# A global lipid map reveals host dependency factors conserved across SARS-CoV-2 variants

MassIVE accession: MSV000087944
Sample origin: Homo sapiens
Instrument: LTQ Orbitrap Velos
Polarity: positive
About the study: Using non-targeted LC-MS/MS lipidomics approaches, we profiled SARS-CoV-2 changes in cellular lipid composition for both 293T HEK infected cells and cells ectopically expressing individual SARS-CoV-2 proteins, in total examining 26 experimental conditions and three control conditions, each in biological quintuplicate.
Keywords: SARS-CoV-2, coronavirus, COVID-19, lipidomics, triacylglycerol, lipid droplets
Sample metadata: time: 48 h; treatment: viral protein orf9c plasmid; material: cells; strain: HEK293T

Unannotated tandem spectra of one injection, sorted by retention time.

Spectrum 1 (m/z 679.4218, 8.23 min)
mass	I(rel)
662.499	95
661.452	100
618.712	5
573.506	4
401.265	31
301.145	5
291.252	6
221.210	5

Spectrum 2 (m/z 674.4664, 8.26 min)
mass	I(rel)
657.567	47
656.783	38
655.463	5
639.521	20
638.810	3
616.486	5
615.316	4
614.258	8
613.264	4
602.204	5
601.287	94
600.051	11
593.197	6
592.367	7
589.270	8
588.237	5
583.499	11
546.088	5
545.216	100
544.183	11
531.282	12
527.357	22
489.382	6

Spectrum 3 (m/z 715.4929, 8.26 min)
mass	I(rel)
698.637	25
697.608	84
691.006	12
687.780	62
679.052	44
671.337	24
658.324	63
657.589	24
656.733	28
655.527	18
654.543	39
645.314	14
641.746	62
639.724	31
632.922	51
630.438	16
627.547	11
613.080	24
612.316	100
587.426	22
570.227	14
553.501	15
527.298	41
518.558	58
459.157	25
455.387	14
452.364	20
443.352	29
435.092	16
429.420	18
390.320	14
389.435	20
370.416	15
329.306	20
289.341	14
187.059	26

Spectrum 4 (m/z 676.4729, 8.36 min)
mass	I(rel)
659.477	15
658.807	5
657.874	5
651.288	4
649.289	5
647.406	7
634.390	4
632.523	5
617.924	4
617.206	3
616.425	8
615.647	8
603.407	13
594.693	6
591.139	10
573.341	8
563.433	3
546.543	8
535.660	10
531.419	6
465.323	3
460.472	4
399.347	5
369.275	4
259.160	4
184.138	100

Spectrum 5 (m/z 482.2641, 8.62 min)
mass	I(rel)
482.263	86
439.219	6
421.211	100
184.075	5
167.981	47
104.107	17

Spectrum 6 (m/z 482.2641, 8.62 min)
mass	I(rel)
465.405	15
464.459	5
421.254	100
167.973	11

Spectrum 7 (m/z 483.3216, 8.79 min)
mass	I(rel)
467.020	10
466.386	100
465.397	52
451.337	10
437.436	21
427.281	20
425.215	36
424.307	6
423.369	41
422.253	6
401.363	28
398.877	14
382.385	10
353.173	17
339.095	8
326.726	7
308.319	17
301.275	11
298.270	11
283.189	28
235.215	12
228.128	4
227.197	57
212.147	9
195.179	5
181.195	8
171.155	10
168.161	10
164.124	7
161.137	9
149.158	6
133.106	5
125.117	18
112.142	5
107.028	5
105.131	18

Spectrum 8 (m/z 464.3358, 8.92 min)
mass	I(rel)
459.302	4
446.306	20
438.102	5
392.262	4
390.280	20
310.312	45
304.826	4
292.301	100
288.111	4
216.159	4
171.140	8
171.094	4
155.012	5
126.850	4
120.924	4
104.976	4

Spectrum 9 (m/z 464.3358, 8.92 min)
mass	I(rel)
446.322	100
377.229	80

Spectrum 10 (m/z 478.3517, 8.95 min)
mass	I(rel)
461.399	23
460.493	15
436.466	17
434.667	8
420.194	11
419.296	6
418.446	18
417.256	8
404.337	20
402.420	6
396.682	5
393.029	4
377.253	100
376.417	7
371.269	6
363.010	10
359.354	7
320.307	6
314.106	5
311.078	4
303.037	7
302.329	21
301.186	6
241.260	5
237.081	3
191.233	6
135.077	3
113.089	3

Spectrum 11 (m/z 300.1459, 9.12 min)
mass	I(rel)
300.146	100
283.265	1
282.283	2
272.297	1
268.267	2
248.230	1
225.056	1
213.096	1
189.181	1
163.876	1
152.905	1
144.170	1
143.913	1
136.930	1
100.065	1

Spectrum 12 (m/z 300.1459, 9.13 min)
mass	I(rel)
283.271	97
282.292	100
271.159	6
268.326	30
264.268	6
240.019	4
214.174	3
179.156	8
111.139	5

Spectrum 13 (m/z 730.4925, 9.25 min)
mass	I(rel)
714.222	4
713.517	68
712.163	5
695.435	13
657.483	14
656.616	15
639.394	5
625.520	3
602.567	3
601.281	100
600.631	59
599.605	13
583.292	55
545.135	65
544.099	8
527.312	12
503.323	7
489.159	8
471.158	5
379.195	12
309.169	4

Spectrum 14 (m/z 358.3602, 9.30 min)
mass	I(rel)
340.352	100
330.274	22
300.313	5
296.248	16
284.079	26
268.317	65
266.274	14
259.046	18
242.245	12
204.239	9
145.172	15
128.145	20
106.138	13

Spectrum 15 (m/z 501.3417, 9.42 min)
mass	I(rel)
501.341	100
424.743	1
420.396	1
377.995	1
359.203	1
324.035	1
297.275	1
147.029	1
127.136	1
108.910	1

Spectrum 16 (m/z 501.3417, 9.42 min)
mass	I(rel)
484.471	23
483.419	100
482.208	47
467.074	12
458.235	7
456.439	24
443.959	7
443.190	34
442.010	11
440.969	16
439.229	11
434.090	9
429.063	13
427.100	38
425.379	13
419.244	39
416.022	11
411.441	13
399.325	8
385.437	9
381.209	13
365.336	7
353.336	11
327.287	12
290.099	16
280.275	14
279.287	21
262.272	12
256.141	7
255.304	16
237.248	7
220.217	12
198.248	13
193.201	7
139.149	8
123.120	16

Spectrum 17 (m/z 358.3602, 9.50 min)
mass	I(rel)
341.030	6
340.395	49
339.419	100
298.365	5
296.294	5
268.298	28
266.291	5
256.101	3
248.028	6
145.050	3
106.128	4
102.078	6
89.057	5

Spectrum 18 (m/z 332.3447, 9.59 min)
mass	I(rel)
315.377	100
312.342	12
300.193	40
272.335	3
249.955	6
181.054	10
136.112	36
106.147	67
102.021	30
81.011	11
74.098	61

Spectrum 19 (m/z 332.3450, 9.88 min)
mass	I(rel)
304.352	14
296.862	25
290.295	9
289.282	60
275.025	23
274.058	13
271.245	76
253.996	12
247.009	58
240.282	26
216.198	12
175.023	71
137.178	35
132.093	87
113.026	15
105.026	72
104.122	43
91.055	100
80.999	8

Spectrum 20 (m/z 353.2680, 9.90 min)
mass	I(rel)
353.268	100
324.015	1
309.747	1
183.140	2
177.128	1
159.988	1
138.145	1
128.954	3
122.043	1
118.117	1

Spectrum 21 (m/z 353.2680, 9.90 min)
mass	I(rel)
344.295	26
336.394	35
335.361	100
334.362	21
317.388	26
312.103	19
311.228	30
308.928	13
294.990	46
293.211	48
282.228	13
281.208	20
279.314	48
275.304	9
270.984	9
269.086	11
266.177	10
262.266	9
261.236	6
256.167	10
247.101	14
237.277	5
235.145	8
227.253	7
205.197	8
195.123	10
181.232	6
173.117	11
165.082	10
151.155	6
139.026	5
137.062	11
111.113	5
109.125	10
97.134	16
83.074	15

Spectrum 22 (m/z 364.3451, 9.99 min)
mass	I(rel)
346.369	61
345.399	19
290.306	72
289.309	6
272.312	100
254.297	24
253.296	7

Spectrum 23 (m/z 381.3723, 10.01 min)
mass	I(rel)
210.205	100
188.223	95
145.897	94
127.991	98
96.869	93

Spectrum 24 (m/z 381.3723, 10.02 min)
mass	I(rel)
364.401	100
363.303	32
345.351	8
335.304	5
323.216	4
321.267	8
320.192	4
292.745	5
289.348	6

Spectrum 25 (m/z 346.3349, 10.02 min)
mass	I(rel)
328.297	9
327.365	3
290.259	15
272.257	100
271.314	28
270.264	4
254.252	38
253.250	16
252.290	4
158.153	4
157.173	3
149.061	5
136.135	5
135.129	8
121.015	8
97.090	6
95.070	5
93.092	3
81.104	4

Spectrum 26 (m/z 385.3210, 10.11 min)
mass	I(rel)
385.321	100
324.328	59

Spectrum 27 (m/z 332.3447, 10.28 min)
mass	I(rel)
313.344	100
290.188	7
287.338	5
213.183	7
203.095	7
88.084	9
82.067	4

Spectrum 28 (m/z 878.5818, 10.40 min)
mass	I(rel)
860.705	6
843.730	23
805.138	19
796.494	11
787.679	24
775.633	3
749.391	100
748.359	37
736.683	3
732.304	4
731.538	46
693.453	85
692.469	15
675.476	18
637.237	14
635.836	8
605.745	10
603.363	3
583.393	12
581.392	5
579.732	9
579.010	7
577.577	18
527.353	23

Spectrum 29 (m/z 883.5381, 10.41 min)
mass	I(rel)
865.640	4
825.401	6
824.679	4
823.733	4
801.397	9
798.369	8
664.519	10
662.492	12
661.494	42
631.554	5
619.555	5
606.336	19
605.426	100
584.477	4
583.459	9
575.400	12

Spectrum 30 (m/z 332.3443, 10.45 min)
mass	I(rel)
315.246	15
314.325	37
313.370	100
290.347	7
289.335	4
276.088	11
273.316	4
261.997	4
254.146	13
250.983	11
249.114	10
217.120	3
118.003	9
106.052	23
101.043	13
